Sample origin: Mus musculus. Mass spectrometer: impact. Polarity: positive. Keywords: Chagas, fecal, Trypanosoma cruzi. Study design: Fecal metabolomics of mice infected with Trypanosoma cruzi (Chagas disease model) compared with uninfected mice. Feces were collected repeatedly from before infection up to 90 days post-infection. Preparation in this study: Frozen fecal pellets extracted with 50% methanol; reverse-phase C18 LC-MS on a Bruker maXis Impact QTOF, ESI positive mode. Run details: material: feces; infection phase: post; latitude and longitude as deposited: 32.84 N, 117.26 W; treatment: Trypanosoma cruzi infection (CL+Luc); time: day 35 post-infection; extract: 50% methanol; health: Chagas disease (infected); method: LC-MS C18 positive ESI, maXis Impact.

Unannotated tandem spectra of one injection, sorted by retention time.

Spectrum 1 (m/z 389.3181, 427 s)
81.0749/233; 93.0741/233; 95.0904/363; 107.0899/295; 109.1060/311; 119.0902/322;
121.1054/385; 133.1049/498; 135.1213/512; 147.1204/543; 149.1362/481; 161.1361/473;
163.1514/287; 175.1523/248; 187.1519/313; 201.1674/286; 215.1828/373; 225.0471/391;
229.1992/237; 261.1871/266; 321.2608/254; 371.2969/999

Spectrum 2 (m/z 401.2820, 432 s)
123.0843/47; 150.0725/46; 151.0792/999; 152.0839/118; 177.0937/87; 189.0935/52;
191.1107/324; 192.1136/44; 203.1097/47; 205.1244/146

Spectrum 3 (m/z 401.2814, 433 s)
95.0904/50; 151.0793/999; 152.0829/100; 177.0943/66; 191.1093/335; 192.1126/47;
205.1269/135

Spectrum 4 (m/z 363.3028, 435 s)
81.0753/48; 95.0894/67; 123.0481/999; 124.0526/46; 137.0655/209; 149.0639/163;
163.0793/267

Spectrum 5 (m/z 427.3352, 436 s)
135.1208/54; 151.0789/999; 152.0832/110; 175.1154/49; 191.1104/194; 205.1255/62;
339.2216/53; 357.2338/50

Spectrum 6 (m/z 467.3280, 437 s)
194.1302/77; 317.2474/999; 318.2512/167

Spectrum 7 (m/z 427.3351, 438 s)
135.1216/46; 151.0791/999; 152.0827/96; 165.0955/52; 177.0942/55; 191.1101/230;
205.1259/154; 339.2236/50; 357.2335/51

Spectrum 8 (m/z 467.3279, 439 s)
151.0791/49; 194.1309/97; 317.2475/999; 318.2523/182

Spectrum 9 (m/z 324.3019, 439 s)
62.0661/152; 67.0602/246; 79.0595/225; 81.0746/771; 83.0898/144; 91.0589/226;
93.0744/249; 95.0904/999; 105.0746/149; 107.0900/256; 109.1053/544; 119.0901/204;
121.1052/197; 123.1205/172; 133.1053/250; 135.1204/161; 147.1210/178; 161.1375/141;
163.1520/128; 263.2411/122; 306.2817/827; 307.2683/261

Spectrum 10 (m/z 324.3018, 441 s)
62.0666/141; 67.0600/281; 69.0751/134; 79.0592/160; 81.0751/717; 83.0903/179;
91.0585/216; 93.0746/308; 95.0898/999; 98.0646/123; 105.0738/165; 107.0899/215;
109.1051/353; 121.1047/206; 123.1202/144; 133.1045/193; 135.1210/149; 147.1201/116;
161.1364/115; 186.2251/317; 306.2823/694; 307.2671/208

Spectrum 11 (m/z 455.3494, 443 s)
95.0901/151; 107.0899/164; 115.0406/999; 121.1044/172; 135.1225/268; 151.0795/211;
160.1243/128; 162.1428/143; 363.2910/391; 453.2641/128; 453.3012/121

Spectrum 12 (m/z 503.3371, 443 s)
131.0746/215; 151.0775/59; 403.2292/65; 467.3122/999; 467.8134/557; 468.3171/142;
500.3804/163; 501.3234/104; 501.3925/205

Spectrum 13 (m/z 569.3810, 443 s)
99.0844/547; 103.0450/422; 117.0975/942; 147.0683/473; 157.1273/999; 165.0939/895;
175.1332/614; 313.2006/655; 361.1850/775; 389.2502/437; 419.2288/791; 477.2656/406;
535.3029/671; 540.3557/952; 540.8568/510

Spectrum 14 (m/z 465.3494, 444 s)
107.0901/76; 131.0898/115; 149.0981/213; 155.0160/72; 165.0558/72; 165.0938/264;
175.1118/77; 189.1326/86; 294.3190/999; 295.3203/126; 297.1810/58; 312.3322/238;
313.2236/57; 381.2768/98; 392.2940/69; 463.2944/97

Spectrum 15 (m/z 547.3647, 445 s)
81.0772/93; 87.0480/87; 103.0448/108; 104.1114/438; 117.0940/94; 133.1056/92;
175.1374/117; 184.0771/999; 185.0788/121; 236.0757/148; 375.2022/149; 429.2728/87;
433.2508/104; 487.2757/181; 508.3440/88; 518.3569/94; 518.8505/115; 532.3840/93;
544.3259/104; 545.2836/94; 545.3206/128; 545.3524/140

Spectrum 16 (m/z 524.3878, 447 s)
104.1110/239; 133.1095/48; 184.0770/999; 185.0802/62; 341.3082/143; 383.2118/57;
496.3311/82; 506.3600/57; 521.3297/42; 522.3413/55

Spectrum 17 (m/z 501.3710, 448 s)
99.0845/166; 117.0950/133; 135.1214/82; 157.1234/103; 337.2733/163; 355.2217/97;
467.3117/203; 498.3673/119; 499.3759/999

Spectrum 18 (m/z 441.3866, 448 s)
95.0902/699; 107.0905/561; 109.1058/663; 119.0904/381; 121.1050/641; 133.1061/526;
135.1210/614; 147.1210/678; 149.1366/765; 159.1207/469; 161.1368/999; 163.1519/755;
173.1363/350; 175.1518/754; 177.1674/395; 189.1676/662; 201.1665/491; 203.1831/880;
215.1835/689; 229.1993/711; 247.2093/395; 423.3633/551

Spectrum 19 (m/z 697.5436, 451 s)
108.0902/274; 117.0950/999; 157.1085/444; 175.1355/400; 233.1779/292; 612.9169/278;
694.4222/678; 694.9153/292; 695.4334/570; 695.4931/415

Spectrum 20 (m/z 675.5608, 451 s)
83.0904/47; 97.1046/45; 109.1061/43; 117.0955/119; 123.1213/59; 133.0894/51;
161.1347/54; 175.1328/42; 179.1478/47; 243.2167/85; 261.2257/181; 279.2352/999;
280.2383/188; 297.2445/177; 298.2464/61; 311.2629/40; 329.2708/53; 672.4079/74;
673.4313/64

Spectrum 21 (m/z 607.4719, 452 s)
109.1076/60; 117.0952/176; 131.0747/300; 145.0606/76; 163.0796/156; 165.0944/747;
175.1376/153; 177.1303/272; 201.0358/68; 207.1063/130; 219.1398/89; 263.1707/201;
293.2098/82; 306.0757/172; 337.2377/999; 338.2390/229; 569.3759/77; 569.8623/76;
605.3718/521; 605.8788/363

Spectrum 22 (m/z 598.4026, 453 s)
87.0489/290; 99.0845/251; 103.0430/163; 108.0910/309; 117.0959/898; 123.0479/410;
131.0739/241; 140.0718/163; 157.1256/254; 175.1375/382; 233.1769/195; 291.2047/234;
319.2396/165; 337.2589/243; 361.1870/228; 403.3597/333; 462.2705/999; 463.2676/172;
562.3747/557; 562.8694/198; 563.3755/213; 569.3818/569

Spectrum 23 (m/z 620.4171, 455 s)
87.0467/94; 99.0854/87; 108.0878/69; 117.0956/183; 157.1254/92; 165.0938/100;
175.1359/163; 321.2459/63; 331.9552/120; 347.1650/67; 351.9636/61; 393.9742/166;
413.9823/67; 415.9712/173; 456.0050/84; 475.9947/156; 477.9892/279; 540.0073/999;
541.0104/97; 558.0164/331; 591.3882/109; 591.8907/116

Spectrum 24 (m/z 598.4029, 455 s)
87.0500/444; 99.0855/265; 103.0453/242; 108.0900/484; 115.0788/212; 117.0951/835;
123.0475/397; 145.1045/248; 157.1262/293; 163.0999/276; 175.1375/483; 233.1753/257;
337.2522/257; 361.1872/376; 403.3603/414; 462.2682/999; 463.2685/445; 477.2759/216;
569.3749/339; 569.8782/266; 595.2905/266; 596.2941/201

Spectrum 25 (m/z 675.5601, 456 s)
95.0913/58; 109.1053/42; 123.1201/57; 137.1381/45; 161.1339/48; 243.2120/42;
261.2247/204; 279.2345/999; 280.2375/210; 297.2456/209; 311.2604/61; 329.2703/113

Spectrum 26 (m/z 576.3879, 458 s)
87.0492/272; 99.0837/301; 103.0440/618; 108.0895/355; 111.1192/337; 117.0960/999;
135.1180/242; 157.1261/558; 161.0860/230; 161.1360/298; 175.1385/689; 217.1990/501;
235.2057/382; 253.2218/331; 276.0673/591; 317.1603/233; 375.1983/412; 433.2385/454;
491.2898/251; 547.3666/552; 549.3235/423; 550.3303/262

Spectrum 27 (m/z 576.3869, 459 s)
79.0687/548; 87.0486/500; 103.0420/627; 108.0917/774; 117.0957/876; 157.1245/392;
175.1365/416; 233.1823/465; 276.0682/813; 375.1994/720; 433.2452/999; 491.2823/548;
547.3656/808; 547.8741/558; 549.3239/587; 573.3521/583

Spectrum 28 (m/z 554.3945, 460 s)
87.0502/573; 93.0755/460; 99.0840/448; 115.0773/761; 117.0955/999; 371.2496/454;
525.3598/516; 525.8571/897

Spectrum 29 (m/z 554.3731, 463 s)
117.0948/586; 118.0890/391; 517.2843/539; 525.3555/999; 525.8521/630

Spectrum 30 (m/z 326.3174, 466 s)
62.0654/162; 67.0615/92; 69.0752/94; 79.0592/70; 81.0741/199; 83.0915/234;
93.0751/138; 95.0897/208; 97.1054/190; 107.0896/185; 109.1049/193; 111.1217/84;
121.1046/174; 123.1207/60; 135.1221/340; 149.1370/173; 177.1652/52; 247.2460/105;
265.2569/168; 308.2973/999; 309.2830/748; 310.2874/129

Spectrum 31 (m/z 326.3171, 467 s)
62.0657/147; 67.0592/97; 69.0752/282; 79.0584/110; 81.0736/249; 83.0904/357;
93.0737/246; 95.0899/361; 97.0701/91; 97.1055/254; 107.0880/130; 109.1050/206;
111.1211/74; 121.1061/360; 123.1223/80; 125.1022/76; 135.1201/432; 149.1379/83;
163.1518/74; 247.2474/78; 308.2968/999; 309.2834/616

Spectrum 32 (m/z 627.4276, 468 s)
87.0485/612; 99.0864/665; 103.0418/494; 108.0916/369; 115.0807/243; 117.0943/999;
137.1115/406; 147.0714/257; 157.1258/545; 175.1387/628; 233.1773/373; 313.2040/218;
361.1888/341; 389.2553/234; 419.2297/589; 477.2672/299; 535.3008/246; 591.3951/276;
593.3459/243; 598.4017/895; 599.3906/234; 624.0380/566

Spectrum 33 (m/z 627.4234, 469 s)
87.0486/542; 99.0850/222; 103.0451/248; 108.0906/487; 117.0948/999; 157.1264/323;
175.1361/568; 233.1771/316; 255.1575/157; 313.1982/245; 361.1820/278; 371.2378/167;
389.2495/220; 419.2292/278; 477.2680/331; 535.3190/386; 593.3428/248; 598.4020/628;
598.9003/350; 599.4012/232; 624.0364/310; 625.3575/195

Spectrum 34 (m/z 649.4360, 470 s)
117.0943/505; 131.0723/256; 157.1251/203; 191.0949/208; 199.0239/181; 233.1792/265;
291.2274/210; 335.2590/359; 405.2232/176; 471.3772/999; 472.3821/366; 620.4197/277;
620.9008/219; 647.4071/455; 647.4517/567

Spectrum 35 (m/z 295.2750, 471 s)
81.0749/574; 83.0912/421; 91.0594/271; 93.0743/360; 95.0905/999; 97.0697/204;
97.1055/391; 105.0737/336; 107.0899/398; 109.1053/559; 119.0894/535; 121.1052/341;
123.1205/300; 133.1056/666; 135.1204/411; 147.1203/488; 149.1350/291; 161.1367/426;
163.1523/307; 175.1505/246; 245.2293/470; 263.2393/241

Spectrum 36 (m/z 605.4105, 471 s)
86.1010/96; 87.0490/141; 99.0856/198; 108.0900/198; 115.0778/94; 117.0969/328;
137.1083/120; 157.1270/135; 165.0952/999; 175.1346/211; 214.0468/100; 313.2019/103;
371.2452/95; 375.2067/143; 433.2502/175; 461.3757/93; 491.2932/136; 549.3218/172;
576.3894/130; 576.8871/174; 602.3776/150; 603.4112/168

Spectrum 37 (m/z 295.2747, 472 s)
69.0752/220; 81.0749/860; 83.0906/355; 91.0587/300; 93.0749/440; 95.0901/999;
97.1061/423; 105.0741/370; 107.0901/438; 109.1056/670; 119.0901/482; 121.1050/481;
123.1212/345; 133.1056/666; 135.1207/340; 137.1006/220; 147.1208/565; 149.1371/237;
161.1362/320; 175.1517/264; 245.2297/340; 263.2402/235

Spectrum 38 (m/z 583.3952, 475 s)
87.0501/414; 117.0596/523; 389.2162/318; 395.3521/536; 447.2640/321; 505.3020/523;
554.3793/999; 554.8762/793; 555.3755/405

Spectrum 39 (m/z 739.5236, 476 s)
86.1016/356; 87.1040/52; 108.0908/45; 116.0745/249; 117.0954/122; 120.0847/371;
175.1377/100; 233.1696/169; 261.1624/106; 263.1423/539; 264.1456/75; 346.2743/73;
364.2870/104; 459.3607/566; 460.3642/216; 477.3692/63; 478.3743/41; 624.4377/62;
737.4891/999; 737.9879/803

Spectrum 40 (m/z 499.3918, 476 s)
151.0793/376; 330.1167/714; 331.1224/322; 332.1139/376; 347.1694/698; 347.2517/351;
497.3607/999

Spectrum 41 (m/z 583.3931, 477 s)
117.0941/267; 157.1276/254; 301.1548/999; 302.1570/301; 554.3745/364; 554.8826/230

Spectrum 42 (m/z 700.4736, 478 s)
87.0478/221; 99.0855/483; 103.0435/231; 108.0884/231; 115.0768/181; 117.0940/999;
133.0889/297; 137.1127/273; 157.1067/273; 157.1260/194; 175.1072/229; 175.1365/736;
233.1752/393; 255.1566/161; 333.1548/198; 371.2420/166; 389.2520/267; 391.1965/154;
487.3173/199; 565.3076/194; 671.4323/168; 681.4059/178

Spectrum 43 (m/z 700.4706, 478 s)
87.0484/252; 99.0838/242; 101.1000/176; 108.0895/307; 117.0951/999; 133.0900/385;
157.1071/155; 157.1278/501; 175.1366/536; 186.1308/178; 233.1760/257; 255.1592/244;
291.2198/222; 313.2058/244; 333.1558/255; 449.2402/276; 505.3334/215; 507.2811/176;
671.4317/165; 671.9517/166; 681.4016/246; 697.4260/154

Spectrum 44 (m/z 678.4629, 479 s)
87.0501/400; 99.0847/227; 103.0445/259; 108.0912/348; 117.0946/912; 118.0991/166;
133.0910/168; 137.1135/188; 157.1247/270; 166.1315/188; 175.1373/999; 186.1241/155;
207.1289/150; 233.1783/457; 347.1699/154; 389.2579/282; 405.2017/179; 521.2886/164;
637.3712/159; 649.4191/154; 675.4324/363; 676.4556/327

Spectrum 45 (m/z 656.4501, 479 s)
87.0489/277; 99.0859/341; 103.0409/144; 108.0890/430; 115.0789/131; 117.0949/999;
133.0887/162; 137.1118/322; 147.0698/199; 157.1258/268; 158.1296/156; 163.1001/161;
175.1364/500; 233.1792/135; 289.1584/185; 419.2263/206; 477.2671/146; 593.3506/137;
620.9186/143; 627.4150/230; 627.9251/211; 654.3965/155

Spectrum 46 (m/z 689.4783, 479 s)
99.0843/318; 103.0445/335; 115.0790/421; 117.0949/987; 133.0908/394; 157.1245/480;
175.1364/940; 233.1810/576; 333.1523/421; 389.2533/287; 391.1954/294; 449.2439/250;
450.2365/250; 507.2766/573; 565.3162/365; 566.3237/255; 623.3664/279; 681.4018/632;
682.4130/343; 686.4301/999; 686.9297/358; 687.4294/502

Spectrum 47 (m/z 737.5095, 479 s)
86.1013/314; 89.0656/252; 115.0796/275; 116.0754/435; 117.0947/999; 120.0862/438;
137.1109/219; 157.1239/420; 173.1044/224; 175.1357/538; 177.1152/250; 233.1752/422;
263.1067/211; 263.1456/602; 277.2139/216; 346.2770/216; 389.2514/497; 429.2851/227;
459.3557/270; 465.2684/348; 477.3687/319; 735.4820/579

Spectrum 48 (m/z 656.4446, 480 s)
79.0689/271; 87.0485/709; 99.0844/579; 103.0419/483; 108.0884/442; 115.0789/306;
117.0952/999; 137.1116/256; 157.1063/362; 157.1241/503; 175.1352/817; 233.1777/479;
313.1993/358; 361.1850/264; 389.2509/418; 419.2282/438; 593.3533/321; 596.3888/299;
627.4301/592; 627.9159/379; 651.3943/342; 653.4003/364

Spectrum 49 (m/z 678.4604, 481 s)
87.0481/215; 99.0846/313; 101.1008/227; 103.0438/247; 117.0956/999; 133.0902/239;
157.1096/421; 175.1374/735; 186.1264/241; 233.1795/227; 255.1627/198; 291.2234/255;
331.2169/194; 389.2557/313; 405.2113/231; 463.2402/225; 493.3046/227; 579.3387/278;
649.4355/476; 649.9385/372; 650.4291/229; 675.4604/258

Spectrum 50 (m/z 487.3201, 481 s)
105.0718/45; 109.1070/56; 121.1059/54; 123.1202/62; 133.1035/52; 149.1361/60;
151.0798/80; 169.0881/54; 181.0887/114; 195.1015/45; 197.0843/999; 198.0893/103;
205.0913/74; 217.0867/49; 219.1043/76; 231.1058/124; 235.1015/51; 237.1178/117;
249.1182/56; 263.1308/81; 285.1564/49; 484.3690/48

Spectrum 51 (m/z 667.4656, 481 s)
87.0500/272; 99.0860/477; 103.0443/538; 108.0908/458; 117.0938/746; 131.0744/501;
133.0878/377; 157.1091/320; 163.1032/355; 165.0903/479; 175.1359/689; 233.1799/267;
347.1721/482; 405.2113/851; 463.2511/716; 521.2921/781; 522.2885/337; 579.3337/694;
637.3807/799; 664.4261/999; 664.9169/355; 665.4904/961

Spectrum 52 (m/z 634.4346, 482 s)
87.0493/620; 99.0859/394; 103.0424/284; 108.0911/419; 115.0773/255; 117.0953/999;
137.1075/114; 157.1268/474; 175.1358/417; 233.1793/213; 277.2214/107; 317.1625/122;
375.2001/406; 389.2549/172; 433.2435/312; 434.2469/111; 491.2875/313; 549.3341/182;
605.4088/534; 605.9120/295; 607.3593/173; 631.4525/128

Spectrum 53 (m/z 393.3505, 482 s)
123.0476/999; 124.0530/115; 149.0292/44; 151.0791/48; 375.3299/151

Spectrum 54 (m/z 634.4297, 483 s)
87.0491/323; 99.0835/366; 103.0432/590; 108.0907/377; 109.1060/275; 115.0785/268;
117.0961/999; 175.1368/561; 186.1287/264; 233.1764/375; 317.1550/264; 375.1987/377;
433.2399/494; 447.2928/368; 491.2849/248; 505.3403/268; 579.3695/275; 605.4072/552;
605.9176/363; 606.4197/341; 631.4013/261; 632.4492/255

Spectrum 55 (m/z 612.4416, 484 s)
87.0494/693; 99.0845/395; 103.0430/212; 108.0904/504; 115.0795/378; 117.0944/429;
131.0757/212; 133.0918/365; 157.1265/515; 175.1371/743; 233.1748/314; 471.3879/353;
583.3951/596; 583.8937/373; 609.3397/999; 610.3448/568

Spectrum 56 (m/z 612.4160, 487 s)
87.0507/124; 115.0795/156; 117.0584/177; 117.0936/356; 132.1064/135; 157.1119/158;
175.1366/237; 389.2208/218; 447.2616/367; 462.2704/130; 505.2995/150; 583.3917/999;
583.9019/359; 584.3943/181; 609.3461/608; 610.3420/371

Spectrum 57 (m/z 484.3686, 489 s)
321.2787/999; 322.2822/249; 481.2620/50; 481.3677/173; 482.3728/105

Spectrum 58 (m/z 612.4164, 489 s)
107.0920/197; 117.0945/354; 140.0719/774; 157.1106/182; 175.1388/373; 184.0825/227;
269.0211/204; 334.1669/184; 335.1708/354; 437.2641/165; 485.3488/214; 505.3126/362;
583.3965/317; 583.8939/373; 584.3979/347; 609.3480/999; 609.4255/354; 610.3530/485

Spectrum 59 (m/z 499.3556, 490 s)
337.2133/119; 441.2225/185; 479.3166/133; 481.3277/117; 483.3403/168; 497.2810/999;
497.3365/445; 497.3651/506

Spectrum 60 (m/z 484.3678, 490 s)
321.2791/999; 322.2849/262; 331.2508/86; 481.2562/563; 481.3680/648; 482.2620/283;
482.3689/441

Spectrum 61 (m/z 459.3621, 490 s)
95.0902/50; 107.0893/47; 109.1062/58; 121.1069/62; 135.1206/85; 137.1014/41;
147.1221/49; 149.1018/122; 149.1400/53; 159.1217/45; 165.0946/999; 166.0972/113;
177.0946/72; 191.1093/41; 197.0839/73; 203.1094/50; 205.1250/120; 457.3473/261

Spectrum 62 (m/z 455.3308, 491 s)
81.0748/70; 95.0903/147; 123.1206/103; 133.1072/57; 135.1186/49; 137.0988/79;
149.0986/48; 151.1165/49; 163.1143/62; 165.0944/999; 166.0978/77; 177.0980/86;
189.1261/67; 197.0845/47; 203.1114/77; 205.1267/99; 337.2214/55; 453.2555/45

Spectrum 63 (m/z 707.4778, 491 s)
87.0495/522; 99.0853/324; 101.1008/237; 103.0442/188; 108.0878/317; 115.0789/218;
117.0955/818; 157.1032/268; 157.1267/234; 175.1369/999; 184.0771/322; 186.1258/193;
233.1784/370; 331.2134/305; 347.1743/305; 389.2501/370; 521.2938/365; 678.4511/498;
678.9595/244; 679.4696/203; 695.4109/203; 705.5073/171
